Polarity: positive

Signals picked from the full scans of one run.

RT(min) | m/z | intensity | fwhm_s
5.14 | 114.973 | 1.3e1 | 6
5.16 | 156.975 | 1.2e1 | 6
5.16 | 201.022 | 8.9e0 | 4
5.18 | 799.192 | 3.5e1 | 4
5.18 | 169.984 | 1.0e1 | 4
5.18 | 143.960 | 9.1e0 | 6
5.18 | 110.021 | 1.7e1 | 5
5.20 | 115.966 | 1.7e1 | 13
5.21 | 130.970 | 6.0e1 | 32
5.21 | 100.510 | 1.5e1 | 19
5.23 | 186.959 | 3.6e1 | 8
5.24 | 401.163 | 1.9e1 | 3
5.24 | 105.034 | 1.3e1 | 3
5.25 | 128.952 | 4.1e1 | 7
5.26 | 891.200 | 5.0e1 | 3
5.26 | 139.986 | 8.4e0 | 3
5.28 | 102.092 | 2.6e1 | 9
5.29 | 592.063 | 5.5e1 | 3
5.29 | 525.134 | 2.4e1 | 3
5.29 | 771.237 | 1.6e1 | 4
5.29 | 171.993 | 1.3e1 | 11
5.29 | 588.083 | 5.8e1 | 3
5.29 | 1531.324 | 2.1e1 | 3
5.30 | 401.184 | 1.1e1 | 5
5.31 | 159.961 | 9.1e0 | 4
5.32 | 464.131 | 5.3e1 | 3
5.33 | 214.185 | 3.6e1 | 3
5.34 | 508.132 | 3.7e1 | 3
5.34 | 536.265 | 1.0e1 | 4
5.34 | 771.221 | 1.0e1 | 5
5.34 | 191.145 | 3.0e1 | 3
5.34 | 351.082 | 2.6e1 | 4
5.34 | 159.972 | 1.5e1 | 4
5.34 | 469.055 | 1.2e1 | 5
5.34 | 129.949 | 7.1e0 | 8
5.35 | 195.140 | 1.7e1 | 3
5.35 | 142.968 | 8.1e0 | 6
5.36 | 186.966 | 4.1e1 | 6
5.37 | 158.006 | 1.5e1 | 3
5.37 | 241.888 | 8.1e0 | 9
5.39 | 145.934 | 1.7e1 | 7
5.40 | 182.977 | 1.5e1 | 5
5.40 | 115.970 | 1.7e1 | 5
5.40 | 171.998 | 1.3e1 | 7
5.40 | 112.960 | 1.2e1 | 5
5.41 | 111.523 | 1.0e1 | 3
5.43 | 155.001 | 2.5e1 | 7
5.45 | 114.974 | 1.3e1 | 5
5.46 | 102.094 | 2.1e1 | 22
5.46 | 169.977 | 1.4e1 | 8
5.47 | 112.965 | 1.7e1 | 4
5.48 | 159.970 | 1.5e1 | 9
5.48 | 303.885 | 8.1e0 | 8
5.49 | 744.228 | 3.3e1 | 4
5.51 | 114.970 | 1.0e1 | 7
5.52 | 331.085 | 4.4e1 | 5
5.52 | 746.231 | 2.3e1 | 3
5.53 | 745.216 | 4.8e1 | 4
5.53 | 771.221 | 2.3e1 | 5
5.53 | 111.988 | 1.9e1 | 5
5.53 | 447.231 | 7.1e0 | 4
5.55 | 142.962 | 9.1e0 | 5
5.56 | 100.508 | 1.3e1 | 10
5.56 | 801.235 | 3.4e1 | 4
5.58 | 186.962 | 4.0e1 | 8
5.60 | 158.006 | 1.8e1 | 6
5.61 | 130.970 | 5.8e1 | 19
5.61 | 128.955 | 5.6e1 | 31
5.61 | 115.967 | 1.8e1 | 8
5.64 | 659.209 | 5.9e1 | 4
5.64 | 159.964 | 1.4e1 | 4
5.66 | 155.000 | 2.3e1 | 8
5.66 | 143.963 | 1.3e1 | 12
5.67 | 111.985 | 2.6e1 | 9
5.67 | 100.510 | 1.5e1 | 9
5.67 | 117.932 | 9.1e0 | 5
5.67 | 303.887 | 8.1e0 | 4
5.68 | 110.020 | 1.9e1 | 15
5.68 | 171.990 | 1.0e1 | 3
5.69 | 567.186 | 4.8e1 | 3
5.69 | 241.892 | 8.1e0 | 4
5.70 | 112.017 | 3.1e1 | 17
5.70 | 741.223 | 1.5e1 | 3
5.70 | 169.978 | 1.4e1 | 7
5.72 | 186.962 | 4.4e1 | 7
5.72 | 145.927 | 1.5e1 | 4
5.73 | 117.964 | 1.3e1 | 3
5.73 | 100.508 | 1.2e1 | 7
5.75 | 771.235 | 3.2e1 | 5
5.76 | 171.996 | 1.6e1 | 3
5.78 | 111.985 | 2.0e1 | 15
5.78 | 112.958 | 1.7e1 | 14
5.78 | 331.092 | 4.8e1 | 4
5.78 | 330.074 | 3.1e1 | 5
5.81 | 186.958 | 3.7e1 | 4
5.81 | 117.938 | 9.8e0 | 3
5.83 | 115.967 | 2.2e1 | 11
5.84 | 219.105 | 2.3e1 | 2
5.85 | 111.522 | 9.1e0 | 10
5.90 | 145.931 | 1.5e1 | 3
5.91 | 142.969 | 8.7e0 | 5
5.94 | 142.973 | 1.6e1 | 3
5.94 | 102.015 | 1.2e1 | 5
5.98 | 100.510 | 1.7e1 | 9
5.99 | 687.212 | 2.3e1 | 4
6.00 | 102.094 | 2.2e1 | 17
6.00 | 126.961 | 8.2e0 | 4
6.00 | 110.016 | 1.6e1 | 5
6.03 | 114.971 | 1.2e1 | 4
6.05 | 699.204 | 5.7e1 | 4
6.05 | 111.987 | 2.2e1 | 5
6.05 | 469.111 | 2.0e1 | 3
6.05 | 169.977 | 1.4e1 | 5
6.05 | 159.970 | 1.2e1 | 7
6.06 | 775.218 | 5.2e1 | 3
6.06 | 258.894 | 1.0e1 | 7
6.07 | 182.988 | 1.7e1 | 5
6.07 | 1123.370 | 1.1e1 | 3
6.08 | 353.095 | 1.2e1 | 4
6.10 | 186.961 | 3.9e1 | 24
6.10 | 690.218 | 3.2e1 | 5
6.10 | 671.220 | 2.9e1 | 5
6.11 | 671.206 | 2.9e1 | 3
6.11 | 143.964 | 9.1e0 | 6
6.12 | 207.066 | 8.1e0 | 4
6.13 | 186.964 | 4.6e1 | 6
6.14 | 112.957 | 1.5e1 | 3
6.16 | 110.017 | 2.0e1 | 7
6.16 | 139.986 | 1.5e1 | 3
6.17 | 115.969 | 2.1e1 | 7
6.17 | 126.959 | 9.1e0 | 5
6.19 | 114.973 | 1.5e1 | 6
6.20 | 112.018 | 2.7e1 | 28
6.20 | 159.969 | 1.6e1 | 5
6.20 | 1705.135 | 7.1e0 | 3
6.21 | 241.889 | 1.1e1 | 8
6.22 | 110.020 | 2.4e1 | 12
6.23 | 182.986 | 2.0e1 | 9
6.24 | 128.955 | 5.9e1 | 40
6.25 | 128.952 | 4.7e1 | 6
6.25 | 112.965 | 1.8e1 | 6
6.26 | 111.986 | 2.1e1 | 3
6.28 | 100.512 | 1.6e1 | 17
6.30 | 156.964 | 9.0e0 | 3
6.30 | 117.935 | 8.1e0 | 4
6.32 | 115.968 | 2.2e1 | 3
6.33 | 102.092 | 2.0e1 | 10
6.33 | 102.017 | 1.1e1 | 6
6.33 | 197.157 | 1.0e1 | 4
6.35 | 670.200 | 1.5e1 | 3
6.35 | 142.967 | 1.0e1 | 6
6.37 | 111.519 | 1.1e1 | 6
6.38 | 186.959 | 4.3e1 | 10
6.38 | 158.011 | 1.6e1 | 11
6.38 | 111.523 | 1.0e1 | 12
6.38 | 143.047 | 7.1e0 | 6
6.38 | 832.159 | 1.4e1 | 3
6.39 | 177.057 | 1.8e1 | 3
6.40 | 801.229 | 5.4e1 | 3
6.40 | 255.219 | 1.9e1 | 4
6.40 | 149.956 | 1.1e1 | 6
6.40 | 824.317 | 9.1e0 | 3
6.41 | 110.023 | 2.2e1 | 4
6.41 | 182.985 | 2.0e1 | 5
6.41 | 115.969 | 1.6e1 | 6
6.44 | 145.937 | 1.5e1 | 7
6.44 | 156.970 | 1.1e1 | 5
6.45 | 169.981 | 1.9e1 | 10
6.45 | 100.509 | 1.9e1 | 15
6.48 | 241.888 | 1.2e1 | 5
6.49 | 114.972 | 1.3e1 | 4
6.49 | 128.952 | 5.1e1 | 3
6.49 | 155.003 | 2.4e1 | 7
6.49 | 171.997 | 1.7e1 | 3
6.50 | 143.958 | 1.0e1 | 4
6.51 | 114.976 | 1.1e1 | 4
6.55 | 102.016 | 1.2e1 | 9
6.56 | 110.021 | 2.2e1 | 5
6.58 | 201.011 | 1.3e1 | 4
6.58 | 159.965 | 1.1e1 | 11
6.59 | 100.010 | 7.1e0 | 3
6.60 | 303.892 | 1.1e1 | 8
6.61 | 102.095 | 2.1e1 | 4
6.62 | 186.960 | 4.2e1 | 11
6.62 | 182.989 | 2.4e1 | 4
6.62 | 549.318 | 2.0e1 | 5
6.63 | 112.961 | 2.0e1 | 11
6.64 | 145.930 | 1.2e1 | 5
6.65 | 184.982 | 1.0e1 | 4
6.66 | 171.992 | 1.4e1 | 7
6.66 | 111.522 | 1.2e1 | 9
6.66 | 127.966 | 7.2e0 | 4
6.68 | 169.982 | 1.7e1 | 6
6.71 | 115.967 | 2.2e1 | 11
6.71 | 126.957 | 7.3e0 | 5
6.72 | 111.986 | 2.8e1 | 8
6.74 | 241.893 | 1.7e1 | 6
6.74 | 557.173 | 8.9e0 | 4
6.76 | 155.001 | 2.4e1 | 5
6.76 | 100.513 | 2.2e1 | 3
